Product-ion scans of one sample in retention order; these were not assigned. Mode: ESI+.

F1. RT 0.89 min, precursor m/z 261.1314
```
171.0815 ... 5
229.0508 ... 15
261.1312 ... 100
```

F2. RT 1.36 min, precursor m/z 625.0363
```
393.9715 ... 3
455.9877 ... 2
475.9952 ... 2
477.9901 ... 4
540.0066 ... 11
558.0172 ... 3
622.0285 ... 100
623.0312 ... 18
```

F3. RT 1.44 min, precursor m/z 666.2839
```
152.0562 ... 15
194.0664 ... 5
226.0933 ... 8
296.1003 ... 6
314.1089 ... 12
388.1473 ... 6
622.0298 ... 100
623.0298 ... 18
```

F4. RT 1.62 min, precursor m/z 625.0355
```
393.9710 ... 2
455.9888 ... 2
475.9949 ... 2
477.9898 ... 4
540.0068 ... 11
558.0168 ... 3
622.0291 ... 100
623.0325 ... 17
```

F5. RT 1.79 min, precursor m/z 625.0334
```
393.9723 ... 3
455.9886 ... 2
475.9952 ... 2
477.9908 ... 4
540.0067 ... 11
558.0166 ... 3
622.0291 ... 100
623.0320 ... 18
```

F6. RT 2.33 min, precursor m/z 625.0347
```
393.9712 ... 3
455.9877 ... 2
475.9938 ... 2
477.9905 ... 4
540.0070 ... 12
558.0171 ... 4
622.0288 ... 100
623.0316 ... 18
```

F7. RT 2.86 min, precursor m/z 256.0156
```
151.0180 ... 4
158.9577 ... 4
158.9761 ... 4
160.9742 ... 6
166.0295 ... 9
171.9721 ... 6
185.9870 ... 4
186.9829 ... 8
188.9805 ... 5
210.9831 ... 11
211.9807 ... 4
212.9791 ... 10
220.0410 ... 3
256.0156 ... 100
```

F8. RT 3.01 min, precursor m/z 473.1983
```
86.0965 ... 6
129.1013 ... 5
339.2165 ... 4
473.1963 ... 100
```

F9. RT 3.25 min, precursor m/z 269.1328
```
115.0329 ... 38
171.9724 ... 36
179.1210 ... 42
182.1550 ... 46
200.9981 ... 100
202.9945 ... 36
234.0546 ... 42
```

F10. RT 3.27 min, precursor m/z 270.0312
```
200.9980 ... 11
202.9941 ... 10
234.0520 ... 4
243.0187 ... 4
270.0313 ... 100
```

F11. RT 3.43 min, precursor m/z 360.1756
```
84.0798 ... 40
86.0961 ... 34
110.0742 ... 41
261.1351 ... 34
303.1472 ... 41
305.1517 ... 45
331.1716 ... 33
347.1677 ... 44
349.1775 ... 61
360.1731 ... 100
```

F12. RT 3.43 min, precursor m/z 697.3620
```
89.0598 ... 1
129.1025 ... 2
133.0849 ... 1
136.0772 ... 1
697.3608 ... 100
```

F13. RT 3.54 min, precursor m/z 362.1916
```
89.0589 ... 42
133.0864 ... 33
144.0793 ... 12
166.0884 ... 9
173.0819 ... 7
177.1121 ... 27
221.1331 ... 7
233.0740 ... 8
243.1273 ... 7
362.1900 ... 100
```

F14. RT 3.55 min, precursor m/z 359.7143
```
89.0589 ... 82
133.0868 ... 100
161.0662 ... 26
205.1302 ... 85
277.0940 ... 24
```

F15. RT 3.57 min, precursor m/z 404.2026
```
89.0605 ... 9
99.0452 ... 6
120.0811 ... 8
177.1067 ... 5
261.1272 ... 5
305.1578 ... 10
347.1669 ... 15
349.1804 ... 10
391.1898 ... 12
392.1986 ... 5
401.6954 ... 10
404.2017 ... 100
```

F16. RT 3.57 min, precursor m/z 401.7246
```
87.0430 ... 68
89.0592 ... 50
100.0514 ... 29
110.0732 ... 29
111.0421 ... 38
125.0611 ... 36
133.0872 ... 51
155.0675 ... 32
303.1402 ... 35
305.1549 ... 35
331.1727 ... 47
347.1689 ... 43
349.1856 ... 43
391.1993 ... 100
```

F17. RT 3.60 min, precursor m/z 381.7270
```
89.0607 ... 100
102.0670 ... 10
131.0682 ... 10
133.0862 ... 88
134.0885 ... 10
144.0773 ... 21
177.1116 ... 50
189.0425 ... 11
218.0982 ... 7
221.1379 ... 14
233.0693 ... 19
277.0982 ... 11
287.1419 ... 7
359.1833 ... 11
```

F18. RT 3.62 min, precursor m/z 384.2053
```
86.0961 ... 11
89.0604 ... 50
133.0849 ... 31
177.1139 ... 30
384.2081 ... 100
```

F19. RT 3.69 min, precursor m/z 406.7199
```
89.0611 ... 77
109.0652 ... 27
133.0877 ... 55
156.0095 ... 28
404.2050 ... 28
406.7213 ... 100
```

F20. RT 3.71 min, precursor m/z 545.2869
```
84.0815 ... 6
133.0865 ... 8
155.0717 ... 7
173.0788 ... 4
177.1140 ... 5
217.1047 ... 11
261.1279 ... 8
349.1815 ... 5
393.2154 ... 8
437.2333 ... 15
481.2595 ... 4
542.2762 ... 14
542.7744 ... 14
545.2856 ... 100
```

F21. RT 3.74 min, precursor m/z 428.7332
```
89.0588 ... 5
115.0863 ... 4
117.0711 ... 5
120.0817 ... 10
133.0843 ... 9
144.0781 ... 4
250.1591 ... 100
251.1610 ... 13
268.1709 ... 27
285.1971 ... 12
366.2524 ... 3
384.2641 ... 6
426.2185 ... 4
428.7317 ... 15
```

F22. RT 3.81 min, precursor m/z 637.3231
```
343.1659 ... 35
344.1735 ... 100
345.1775 ... 19
346.1796 ... 3
469.2583 ... 18
470.2626 ... 5
512.2395 ... 13
513.2438 ... 5
633.8395 ... 4
634.3434 ... 2
637.3224 ... 40
```

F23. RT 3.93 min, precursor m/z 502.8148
```
80.0549 ... 11
87.0424 ... 8
89.0602 ... 96
102.0675 ... 15
124.0801 ... 16
133.0858 ... 100
144.0775 ... 9
146.0944 ... 11
155.0995 ... 9
175.0956 ... 10
177.1126 ... 46
221.1399 ... 12
270.0444 ... 6
501.2575 ... 7
```

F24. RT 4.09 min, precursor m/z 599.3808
```
89.0594 ... 76
133.0855 ... 92
144.0777 ... 46
166.0888 ... 32
177.1120 ... 67
221.1388 ... 19
344.1708 ... 50
345.1755 ... 77
346.1782 ... 100
347.1815 ... 59
470.2567 ... 27
471.2606 ... 30
472.2699 ... 20
596.3422 ... 44
```

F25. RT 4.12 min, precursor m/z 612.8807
```
133.0857 ... 29
148.0732 ... 17
177.1121 ... 15
190.0837 ... 31
202.0847 ... 58
281.1628 ... 13
315.1676 ... 39
327.1681 ... 35
345.1822 ... 17
367.1621 ... 26
470.2651 ... 23
492.2479 ... 100
508.2114 ... 17
595.3474 ... 22
```

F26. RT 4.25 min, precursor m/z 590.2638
```
113.0599 ... 6
150.0656 ... 4
198.0338 ... 11
216.0434 ... 5
299.1763 ... 100
300.1812 ... 35
422.2488 ... 3
423.2498 ... 10
424.2536 ... 3
434.2238 ... 10
435.2252 ... 3
466.2299 ... 9
467.2356 ... 5
590.2645 ... 10
```

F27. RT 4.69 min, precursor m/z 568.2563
```
98.0060 ... 16
120.0788 ... 11
140.0537 ... 15
183.0598 ... 38
250.1601 ... 100
251.1632 ... 18
254.1307 ... 13
268.1691 ... 34
285.1960 ... 39
384.2668 ... 15
410.2428 ... 14
427.1938 ... 18
445.2071 ... 11
505.2299 ... 16
```

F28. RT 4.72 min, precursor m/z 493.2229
```
120.0814 ... 27
122.0594 ... 20
146.0957 ... 23
158.0982 ... 9
162.0902 ... 11
202.1589 ... 23
203.1592 ... 9
206.1175 ... 53
214.0156 ... 34
299.1053 ... 9
395.2554 ... 100
396.2585 ... 29
415.1658 ... 11
474.2020 ... 10
```

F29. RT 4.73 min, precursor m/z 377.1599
```
98.0058 ... 100
107.0482 ... 19
120.0800 ... 12
138.0387 ... 26
140.0519 ... 19
155.0269 ... 68
156.0486 ... 32
169.0792 ... 18
187.0916 ... 23
195.0583 ... 16
213.0717 ... 23
266.1550 ... 38
267.1593 ... 16
284.1464 ... 27
```

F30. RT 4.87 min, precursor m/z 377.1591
```
91.0541 ... 7
98.0061 ... 100
99.0078 ... 7
117.0688 ... 6
120.0833 ... 6
154.0329 ... 14
155.0277 ... 41
172.0431 ... 27
185.0738 ... 6
203.0856 ... 24
229.0646 ... 28
250.1590 ... 33
268.1692 ... 14
300.1376 ... 14
```

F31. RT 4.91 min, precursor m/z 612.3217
```
120.0817 ... 6
201.0520 ... 8
229.0643 ... 8
250.1571 ... 11
311.1762 ... 11
312.1848 ... 7
317.1510 ... 23
331.1690 ... 26
332.1716 ... 9
410.2476 ... 6
484.2458 ... 100
485.2461 ... 29
486.2438 ... 10
609.3302 ... 6
```

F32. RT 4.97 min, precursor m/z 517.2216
```
142.9387 ... 100
167.1176 ... 9
213.1023 ... 5
220.9367 ... 6
229.1019 ... 9
278.0718 ... 6
419.2495 ... 5
517.2177 ... 20
```

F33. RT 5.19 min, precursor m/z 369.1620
```
98.0062 ... 52
117.0703 ... 4
126.0378 ... 8
129.0702 ... 3
156.0482 ... 100
157.0497 ... 8
158.0453 ... 4
187.0902 ... 18
213.0691 ... 36
214.0739 ... 4
250.1596 ... 22
251.1630 ... 6
268.1682 ... 7
284.1430 ... 7
```

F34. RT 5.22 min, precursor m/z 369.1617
```
70.9953 ... 5
98.0061 ... 52
126.0390 ... 8
129.0709 ... 3
156.0479 ... 100
157.0509 ... 9
158.0440 ... 6
187.0903 ... 13
213.0697 ... 33
214.0709 ... 4
250.1592 ... 18
251.1624 ... 4
268.1720 ... 6
284.1428 ... 9
```

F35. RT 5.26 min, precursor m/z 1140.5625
```
466.2347 ... 30
467.2451 ... 18
468.2487 ... 31
469.2487 ... 6
591.3163 ... 100
592.3198 ... 35
593.3320 ... 53
594.3363 ... 17
595.3425 ... 6
982.5160 ... 3
984.5236 ... 4
1137.5383 ... 5
1138.5518 ... 35
1140.5596 ... 43
```

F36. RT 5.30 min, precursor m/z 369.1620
```
98.0062 ... 100
100.0021 ... 5
117.0698 ... 7
138.0373 ... 19
155.0274 ... 55
156.0485 ... 15
169.0799 ... 9
187.0898 ... 13
195.0598 ... 5
213.0697 ... 13
250.1593 ... 26
251.1642 ... 6
268.1707 ... 8
284.1436 ... 9
```

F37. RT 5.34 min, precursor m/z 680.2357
```
324.8927 ... 4
524.1974 ... 5
550.1763 ... 6
680.2370 ... 100
```

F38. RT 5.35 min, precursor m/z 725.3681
```
140.0535 ... 22
171.0956 ... 47
172.0977 ... 7
197.0749 ... 53
198.0751 ... 6
250.1596 ... 12
268.1491 ... 100
269.1494 ... 8
270.1469 ... 5
296.1441 ... 40
297.1443 ... 12
311.1768 ... 11
430.2342 ... 53
431.2374 ... 14
```

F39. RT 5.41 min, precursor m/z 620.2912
```
167.1184 ... 100
195.1132 ... 39
264.1174 ... 17
331.9548 ... 9
351.9607 ... 9
393.9707 ... 22
413.9769 ... 11
415.9736 ... 13
455.9905 ... 19
475.9954 ... 20
477.9893 ... 37
540.0060 ... 88
541.0094 ... 12
558.0172 ... 30
```

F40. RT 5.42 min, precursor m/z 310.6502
```
98.0067 ... 22
113.0718 ... 13
117.0696 ... 8
121.0302 ... 4
125.0685 ... 6
167.1174 ... 100
168.1187 ... 10
250.1607 ... 7
```

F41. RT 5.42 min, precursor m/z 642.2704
```
86.0955 ... 3
217.0935 ... 3
435.2510 ... 8
501.2848 ... 3
516.1978 ... 3
527.2692 ... 7
545.2642 ... 2
598.2861 ... 8
599.2870 ... 5
642.2739 ... 100
```

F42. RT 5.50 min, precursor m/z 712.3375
```
140.0516 ... 39
171.0950 ... 48
172.0993 ... 10
197.0753 ... 58
250.1588 ... 8
266.1329 ... 11
268.1490 ... 100
269.1527 ... 17
294.1275 ... 9
296.1429 ... 60
297.1455 ... 8
417.2022 ... 35
418.2005 ... 9
419.2097 ... 8
```

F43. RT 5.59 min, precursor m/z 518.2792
```
411.2213 ... 29
412.2233 ... 14
413.2423 ... 11
414.2403 ... 6
429.2323 ... 100
430.2355 ... 19
431.2451 ... 16
432.2503 ... 6
435.2478 ... 11
447.2429 ... 68
448.2457 ... 22
449.2519 ... 12
451.2397 ... 5
465.2534 ... 31
```

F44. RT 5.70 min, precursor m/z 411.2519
```
91.0554 ... 6
107.0843 ... 12
117.0688 ... 4
119.0853 ... 100
135.0788 ... 11
199.1486 ... 4
211.1513 ... 3
355.2672 ... 10
411.2479 ... 71
```

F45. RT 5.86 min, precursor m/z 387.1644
```
136.9218 ... 100
138.9169 ... 6
154.9317 ... 25
172.9440 ... 9
192.8792 ... 2
225.1521 ... 3
243.1681 ... 3
272.8377 ... 5
305.1106 ... 28
306.1098 ... 3
307.1093 ... 3
323.1200 ... 18
324.1245 ... 3
341.1307 ... 13
```

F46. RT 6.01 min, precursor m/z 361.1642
```
70.9953 ... 3
91.0546 ... 3
98.0061 ... 48
117.0699 ... 6
120.0809 ... 4
140.0531 ... 100
141.0563 ... 9
142.0492 ... 4
171.0953 ... 17
197.0746 ... 34
198.0775 ... 4
250.1596 ... 20
251.1626 ... 4
268.1494 ... 8
```

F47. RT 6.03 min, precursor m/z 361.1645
```
70.9955 ... 3
91.0548 ... 3
98.0062 ... 50
117.0699 ... 6
120.0808 ... 4
140.0531 ... 100
141.0562 ... 8
142.0492 ... 4
171.0954 ... 16
197.0747 ... 33
198.0777 ... 4
250.1595 ... 19
251.1627 ... 4
268.1496 ... 7
```

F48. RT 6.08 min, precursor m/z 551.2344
```
85.1004 ... 51
89.0559 ... 30
113.0603 ... 29
133.0868 ... 75
156.0119 ... 24
165.0943 ... 25
177.1113 ... 33
205.1583 ... 71
249.1841 ... 100
311.1261 ... 38
551.2289 ... 96
```

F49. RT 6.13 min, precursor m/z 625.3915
```
393.9713 ... 2
455.9887 ... 2
475.9935 ... 3
477.9892 ... 4
540.0062 ... 12
541.0073 ... 2
558.0186 ... 3
622.0290 ... 100
623.0317 ... 25
625.3925 ... 25
```

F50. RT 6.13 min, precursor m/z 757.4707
```
133.0868 ... 1
757.4708 ... 100
```

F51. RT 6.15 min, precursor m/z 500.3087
```
89.0621 ... 7
133.0889 ... 11
144.0802 ... 4
147.0836 ... 5
177.1164 ... 5
305.1638 ... 4
349.1909 ... 6
393.2187 ... 5
437.2455 ... 7
481.2724 ... 8
495.2677 ... 6
497.2964 ... 4
497.8011 ... 4
500.3066 ... 100
```

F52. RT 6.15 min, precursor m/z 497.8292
```
89.0618 ... 77
133.0888 ... 100
144.0799 ... 24
147.0845 ... 42
177.1161 ... 48
191.1110 ... 22
305.1643 ... 35
349.1918 ... 39
393.2177 ... 33
437.2461 ... 68
451.2420 ... 26
481.2725 ... 62
482.2750 ... 15
495.2664 ... 41
```

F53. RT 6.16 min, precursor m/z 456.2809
```
89.0620 ... 12
133.0891 ... 18
147.0843 ... 14
177.1156 ... 6
191.1111 ... 9
261.1364 ... 8
305.1643 ... 6
349.1906 ... 8
393.2194 ... 15
437.2453 ... 6
451.2415 ... 6
453.2702 ... 9
453.7723 ... 7
456.2794 ... 100
```

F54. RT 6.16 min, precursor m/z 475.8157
```
87.0466 ... 18
89.0620 ... 100
133.0893 ... 94
147.0839 ... 63
177.1163 ... 39
191.1106 ... 26
233.0751 ... 17
261.1368 ... 22
305.1652 ... 43
349.1928 ... 31
393.2179 ... 53
437.2456 ... 77
451.2378 ... 27
465.2597 ... 21
```

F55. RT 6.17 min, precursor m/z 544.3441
```
89.0633 ... 9
133.0905 ... 10
144.0819 ... 4
177.1185 ... 5
349.1953 ... 2
393.2250 ... 3
437.2512 ... 3
481.2789 ... 6
495.2747 ... 3
525.3060 ... 6
539.3009 ... 3
541.3292 ... 2
541.8318 ... 2
544.3411 ... 100
```

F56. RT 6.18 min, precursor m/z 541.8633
```
89.0632 ... 81
133.0913 ... 100
144.0826 ... 34
147.0863 ... 34
166.0959 ... 26
177.1188 ... 58
221.1465 ... 17
349.1983 ... 22
393.2229 ... 32
437.2513 ... 38
481.2812 ... 46
495.2720 ... 22
525.3062 ... 53
539.2997 ... 24
```

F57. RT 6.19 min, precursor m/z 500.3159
```
89.0631 ... 13
133.0905 ... 11
144.0825 ... 3
147.0851 ... 4
177.1171 ... 6
305.1699 ... 3
349.1956 ... 5
393.2257 ... 4
437.2516 ... 8
451.2466 ... 3
481.2783 ... 7
495.2774 ... 4
497.3013 ... 4
500.3129 ... 100
```

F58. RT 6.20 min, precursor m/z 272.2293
```
67.0576 ... 4
71.0886 ... 2
81.0716 ... 3
85.1030 ... 5
90.0573 ... 100
91.0616 ... 6
95.0874 ... 23
109.1038 ... 13
123.1208 ... 4
183.1786 ... 4
270.3208 ... 2
```

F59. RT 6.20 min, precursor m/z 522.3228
```
89.0616 ... 8
133.0899 ... 7
147.0835 ... 3
166.0931 ... 3
177.1148 ... 4
287.1530 ... 2
316.1915 ... 3
349.1913 ... 3
393.2209 ... 4
437.2460 ... 6
481.2729 ... 5
495.2567 ... 3
519.3143 ... 4
522.3218 ... 100
```

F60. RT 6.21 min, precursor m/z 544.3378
```
90.0574 ... 69
91.0609 ... 4
95.0882 ... 3
109.1043 ... 3
133.0894 ... 3
183.1790 ... 13
184.1827 ... 2
254.2181 ... 3
272.2290 ... 100
273.2317 ... 16
544.3348 ... 25
```

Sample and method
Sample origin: Homo sapiens
Mass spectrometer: maXis
Preparation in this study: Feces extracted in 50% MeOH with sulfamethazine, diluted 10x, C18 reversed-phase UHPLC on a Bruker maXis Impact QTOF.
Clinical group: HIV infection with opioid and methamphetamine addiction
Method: C18 RP-UHPLC, Bruker maXis Impact
Treatment: with buffer
Material: feces
Extract: 50% methanol
Study: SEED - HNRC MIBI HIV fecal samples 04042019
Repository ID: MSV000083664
